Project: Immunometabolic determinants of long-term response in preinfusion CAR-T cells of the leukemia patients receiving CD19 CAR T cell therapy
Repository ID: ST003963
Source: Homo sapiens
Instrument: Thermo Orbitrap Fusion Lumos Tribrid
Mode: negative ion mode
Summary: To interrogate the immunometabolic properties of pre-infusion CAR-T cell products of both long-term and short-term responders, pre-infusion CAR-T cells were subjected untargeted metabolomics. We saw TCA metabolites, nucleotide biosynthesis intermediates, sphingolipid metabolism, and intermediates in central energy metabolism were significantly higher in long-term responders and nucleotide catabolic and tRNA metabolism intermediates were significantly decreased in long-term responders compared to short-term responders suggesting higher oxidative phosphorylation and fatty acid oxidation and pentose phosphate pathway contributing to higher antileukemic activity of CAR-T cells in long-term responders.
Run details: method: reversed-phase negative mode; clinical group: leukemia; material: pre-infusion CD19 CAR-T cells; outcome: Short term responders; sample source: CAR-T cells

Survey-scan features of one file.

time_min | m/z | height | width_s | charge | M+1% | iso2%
1.05 | 481.9702 | 2.2e5 | 4 | 1 | 24 | 57
1.05 | 379.0868 | 2.0e5 | 5 | - | - | -
1.05 | 175.8405 | 1.8e5 | 7 | - | - | -
1.05 | 857.1583 | 1.8e5 | 4 | - | - | -
1.05 | 493.0383 | 1.7e5 | 4 | - | - | -
1.05 | 425.0928 | 1.6e5 | 5 | - | - | -
1.05 | 121.0447 | 1.5e5 | 34 | - | - | -
1.05 | 606.9781 | 1.1e5 | 2 | - | - | -
1.05 | 114.9344 | 1.1e5 | 4 | - | - | -
1.05 | 184.9866 | 1.0e5 | 6 | - | - | -
1.05 | 507.9936 | 9.9e4 | 4 | - | - | -
1.05 | 605.9711 | 9.8e4 | 4 | - | - | -
1.05 | 587.1241 | 9.0e4 | 3 | - | - | -
1.05 | 612.9969 | 9.0e4 | 4 | - | - | -
1.05 | 536.0260 | 8.6e4 | 5 | - | - | -
1.05 | 617.1354 | 7.6e4 | 3 | - | - | -
1.05 | 178.8348 | 7.6e4 | 9 | - | - | -
1.05 | 543.9709 | 7.4e4 | 3 | - | - | -
1.05 | 619.0050 | 7.2e4 | 5 | - | - | -
1.05 | 210.8088 | 7.0e4 | 6 | - | - | -
1.05 | 443.8132 | 6.8e4 | 4 | - | - | -
1.05 | 186.9660 | 6.8e4 | 12 | - | - | -
1.05 | 159.9658 | 6.7e4 | 4 | - | - | -
1.05 | 977.1173 | 6.6e4 | 4 | - | - | -
1.05 | 265.8253 | 6.2e4 | 7 | - | - | -
1.05 | 594.9795 | 6.2e4 | 6 | - | - | -
1.05 | 286.8422 | 6.0e4 | 8 | - | - | -
1.05 | 348.9721 | 5.9e4 | 6 | - | - | -
1.05 | 717.9860 | 5.9e4 | 3 | - | - | -
1.05 | 546.9781 | 5.8e4 | 4 | - | - | -
1.05 | 550.9973 | 5.7e4 | 4 | - | - | -
1.05 | 627.9538 | 5.0e4 | 3 | - | - | -
1.05 | 196.8442 | 4.7e4 | 5 | - | - | -
1.05 | 576.9898 | 4.7e4 | 6 | - | - | -
1.05 | 193.0366 | 4.4e4 | 6 | - | - | -
1.06 | 437.0716 | 1.5e5 | 4 | - | - | -
1.06 | 117.0195 | 1.3e5 | 33 | - | - | -
1.06 | 135.0304 | 1.3e5 | 3 | - | - | -
1.06 | 188.8668 | 1.1e5 | 6 | - | - | -
1.06 | 371.0846 | 9.2e4 | 4 | - | - | -
1.06 | 199.8164 | 8.8e4 | 3 | - | - | -
1.06 | 225.8290 | 8.5e4 | 7 | - | - | -
1.06 | 544.9784 | 8.3e4 | 3 | - | - | -
1.06 | 224.8404 | 7.6e4 | 9 | - | - | -
1.06 | 565.9525 | 7.1e4 | 4 | - | - | -
1.06 | 219.8397 | 6.8e4 | 9 | - | - | -
1.06 | 503.9525 | 5.6e4 | 2 | - | - | -
1.06 | 211.0022 | 5.6e4 | 7 | - | - | -
1.06 | 725.9308 | 4.7e4 | 3 | - | - | -
1.06 | 213.8040 | 4.5e4 | 3 | - | - | -
1.06 | 530.9817 | 4.4e4 | 7 | - | - | -
1.07 | 375.0713 | 3.5e5 | 4 | 1 | 10 | 34
1.07 | 284.8436 | 1.3e5 | 8 | - | - | -
1.07 | 177.8376 | 5.5e4 | 7 | - | - | -
1.08 | 203.7984 | 2.2e5 | 11 | - | - | -
1.08 | 165.0347 | 1.6e5 | 3 | - | - | -
1.08 | 305.8175 | 7.3e4 | 13 | - | - | -
1.08 | 222.8306 | 5.1e4 | 2 | - | - | -
1.09 | 245.0442 | 1.6e5 | 6 | - | - | -
1.09 | 316.7086 | 1.4e5 | 8 | - | - | -
1.09 | 222.8430 | 1.3e5 | 10 | - | - | -
1.09 | 318.7055 | 9.6e4 | 6 | - | - | -
1.09 | 295.7375 | 6.7e4 | 8 | - | - | -
1.09 | 190.8634 | 6.1e4 | 9 | - | - | -
1.09 | 300.0499 | 5.7e4 | 8 | - | - | -
1.09 | 262.7655 | 4.8e4 | 7 | - | - | -
1.09 | 260.7683 | 4.6e4 | 6 | - | - | -
1.09 | 199.8208 | 4.5e4 | 4 | - | - | -
1.10 | 112.9998 | 2.2e5 | 2 | - | - | -
1.10 | 158.8474 | 1.5e5 | 12 | - | - | -
1.10 | 181.8398 | 1.5e5 | 11 | - | - | -
1.10 | 345.0811 | 1.0e5 | 4 | - | - | -
1.10 | 297.7345 | 8.7e4 | 8 | - | - | -
1.10 | 377.0873 | 6.6e4 | 6 | - | - | -
1.10 | 159.8793 | 6.5e4 | 11 | - | - | -
1.10 | 480.1859 | 5.3e4 | 3 | - | - | -
1.11 | 314.7115 | 8.5e4 | 8 | - | - | -
1.11 | 234.8696 | 5.9e4 | 7 | - | - | -
1.11 | 141.8687 | 4.5e4 | 9 | - | - | -
1.12 | 197.7997 | 2.3e5 | 7 | - | - | -
1.12 | 195.8028 | 2.0e5 | 10 | - | - | -
1.12 | 195.8042 | 1.6e5 | 3 | - | - | -
1.12 | 199.7981 | 1.2e5 | 5 | - | - | -
1.12 | 199.7957 | 1.1e5 | 7 | - | - | -
1.12 | 161.8431 | 9.2e4 | 11 | - | - | -
1.12 | 337.7532 | 4.7e4 | 6 | - | - | -
1.13 | 164.8400 | 1.4e5 | 7 | - | - | -
1.13 | 188.8669 | 8.6e4 | 2 | - | - | -
1.13 | 166.8368 | 7.8e4 | 9 | - | - | -
1.13 | 208.9475 | 5.7e4 | 12 | - | - | -
1.13 | 236.8670 | 5.5e4 | 5 | - | - | -
1.14 | 200.9672 | 9.4e4 | 12 | - | - | -
1.14 | 197.8957 | 6.5e4 | 15 | - | - | -
1.15 | 316.8549 | 6.3e4 | 11 | - | - | -
1.15 | 339.7503 | 4.7e4 | 6 | - | - | -
1.16 | 425.0824 | 2.3e5 | 3 | 1 | 15 | -
1.16 | 413.6517 | 9.4e4 | 3 | - | - | -
1.16 | 411.6547 | 7.0e4 | 3 | - | - | -
1.16 | 415.6489 | 5.3e4 | 3 | - | - | -
1.16 | 447.0645 | 5.1e4 | 3 | - | - | -
1.16 | 439.6862 | 4.6e4 | 3 | - | - | -
1.17 | 112.9997 | 2.9e5 | 5 | - | - | -
1.17 | 174.8878 | 1.5e5 | 13 | - | - | -
1.17 | 152.0030 | 5.9e4 | 3 | - | - | -
1.18 | 125.8737 | 3.4e5 | 8 | - | - | -
1.18 | 231.8636 | 1.4e5 | 17 | - | - | -
1.18 | 186.8662 | 1.4e5 | 18 | - | - | -
1.18 | 241.7939 | 1.1e5 | 13 | - | - | -
1.18 | 126.8812 | 9.6e4 | 20 | - | - | -
1.18 | 178.8846 | 7.5e4 | 10 | - | - | -
1.18 | 233.8611 | 5.5e4 | 4 | - | - | -
1.18 | 254.8542 | 5.4e4 | 8 | - | - | -
1.18 | 587.0311 | 5.0e4 | 3 | - | - | -
1.18 | 118.9273 | 1.7e5 | 7 | - | - | -
1.18 | 165.8443 | 4.6e4 | 28 | - | - | -
1.19 | 114.9345 | 2.5e5 | 7 | - | - | -
1.19 | 164.9574 | 2.2e5 | 19 | - | - | -
1.19 | 159.8605 | 1.8e5 | 31 | - | - | -
1.19 | 126.9055 | 1.7e5 | 8 | - | - | -
1.19 | 170.8713 | 1.2e5 | 20 | - | - | -
1.19 | 172.8682 | 7.9e4 | 19 | - | - | -
1.19 | 128.8783 | 7.3e4 | 19 | - | - | -
1.19 | 243.7908 | 6.7e4 | 17 | - | - | -
1.19 | 176.8847 | 6.1e4 | 13 | - | - | -
1.19 | 498.7037 | 5.6e4 | 4 | - | - | -
1.19 | 156.8952 | 5.2e4 | 54 | - | - | -
1.19 | 496.7067 | 4.9e4 | 3 | - | - | -
1.20 | 161.8503 | 1.7e5 | 24 | - | - | -
1.20 | 163.8474 | 1.5e5 | 29 | - | - | -
1.20 | 277.7708 | 7.8e4 | 8 | - | - | -
1.20 | 203.8433 | 6.8e4 | 28 | - | - | -
1.20 | 123.0089 | 4.6e4 | 186 | - | - | -
1.21 | 202.4730 | 1.7e5 | 5 | - | - | -
1.21 | 442.0042 | 8.7e4 | 4 | - | - | -
1.21 | 308.0996 | 6.3e4 | 15 | - | - | -
1.21 | 382.0011 | 5.1e4 | 3 | - | - | -
1.22 | 202.0612 | 2.8e5 | 13 | - | - | -
1.22 | 435.0450 | 2.4e5 | 4 | 1 | 14 | 65
1.22 | 421.9707 | 1.7e5 | 3 | - | - | -
1.22 | 385.0996 | 1.7e5 | 3 | - | - | -
1.22 | 380.0040 | 1.7e5 | 3 | - | - | -
1.22 | 257.8196 | 1.4e5 | 6 | - | - | -
1.22 | 420.0225 | 1.3e5 | 3 | - | - | -
1.22 | 559.0454 | 1.1e5 | 4 | - | - | -
1.22 | 491.9982 | 1.1e5 | 4 | - | - | -
1.22 | 375.0709 | 9.0e4 | 3 | - | - | -
1.22 | 390.0328 | 8.1e4 | 4 | - | - | -
1.22 | 839.1626 | 7.1e4 | 2 | - | - | -
1.22 | 555.0043 | 6.8e4 | 3 | - | - | -
1.22 | 279.7678 | 6.6e4 | 9 | - | - | -
1.22 | 751.2140 | 6.3e4 | 2 | - | - | -
1.22 | 457.0512 | 6.1e4 | 3 | - | - | -
1.22 | 779.1604 | 5.5e4 | 3 | - | - | -
1.22 | 259.8166 | 4.9e4 | 6 | - | - | -
1.22 | 579.0053 | 4.9e4 | 3 | - | - | -
1.22 | 537.0637 | 4.8e4 | 3 | - | - | -
1.22 | 484.0168 | 4.8e4 | 3 | - | - | -
1.22 | 495.0028 | 4.5e4 | 3 | - | - | -
1.23 | 440.0267 | 3.5e5 | 4 | - | - | -
1.23 | 501.9516 | 3.1e5 | 3 | - | - | -
1.23 | 503.9487 | 3.1e5 | 3 | 1 | 10 | 28
1.23 | 202.0963 | 3.0e5 | 5 | - | - | -
1.23 | 719.2032 | 2.8e5 | 3 | 1 | 27 | 37
1.23 | 497.0456 | 2.7e5 | 4 | 1 | 14 | 35
1.23 | 441.0339 | 2.3e5 | 3 | 1 | 16 | 19
1.23 | 202.0993 | 1.7e5 | 5 | - | - | -
1.23 | 202.1030 | 1.6e5 | 4 | - | - | -
1.23 | 736.1382 | 1.5e5 | 2 | 1 | 34 | -
1.23 | 115.9211 | 1.5e5 | 18 | - | - | -
1.23 | 409.0971 | 1.4e5 | 3 | - | - | -
1.23 | 433.0040 | 1.3e5 | 3 | - | - | -
1.23 | 128.0355 | 1.3e5 | 27 | - | - | -
1.23 | 429.0590 | 1.2e5 | 3 | - | - | -
1.23 | 507.0740 | 1.1e5 | 4 | - | - | -
1.23 | 255.8226 | 1.1e5 | 9 | - | - | -
1.23 | 527.9752 | 1.1e5 | 3 | 1 | 40 | -
1.23 | 777.1620 | 1.1e5 | 3 | - | - | -
1.23 | 781.2038 | 1.0e5 | 2 | - | - | -
1.23 | 493.0045 | 1.0e5 | 3 | - | - | -
1.23 | 808.2862 | 7.8e4 | 6 | - | - | -
1.23 | 517.0045 | 7.1e4 | 4 | - | - | -
1.23 | 435.0024 | 6.7e4 | 2 | - | - | -
1.23 | 498.9928 | 6.2e4 | 3 | - | - | -
1.23 | 529.9233 | 6.1e4 | 3 | - | - | -
1.23 | 513.0613 | 5.9e4 | 4 | - | - | -
1.23 | 509.0213 | 5.7e4 | 4 | - | - | -
1.23 | 162.0424 | 5.2e4 | 191 | - | - | -
1.23 | 399.0684 | 5.0e4 | 2 | - | - | -
1.23 | 503.0328 | 5.0e4 | 3 | - | - | -
1.23 | 741.1849 | 4.9e4 | 2 | - | - | -
1.23 | 428.0022 | 4.8e4 | 3 | - | - | -
1.23 | 469.9689 | 4.7e4 | 2 | - | - | -
1.23 | 523.0903 | 4.6e4 | 4 | - | - | -
1.23 | 772.1160 | 4.6e4 | 2 | - | - | -
1.24 | 114.9343 | 3.1e5 | 7 | - | - | -
1.24 | 126.9052 | 2.0e5 | 35 | - | - | -
1.24 | 202.4759 | 1.7e5 | 4 | - | - | -
1.24 | 808.3129 | 1.2e5 | 7 | - | - | -
1.24 | 135.0507 | 1.1e5 | 144 | - | - | -
1.24 | 508.0142 | 9.1e4 | 4 | - | - | -
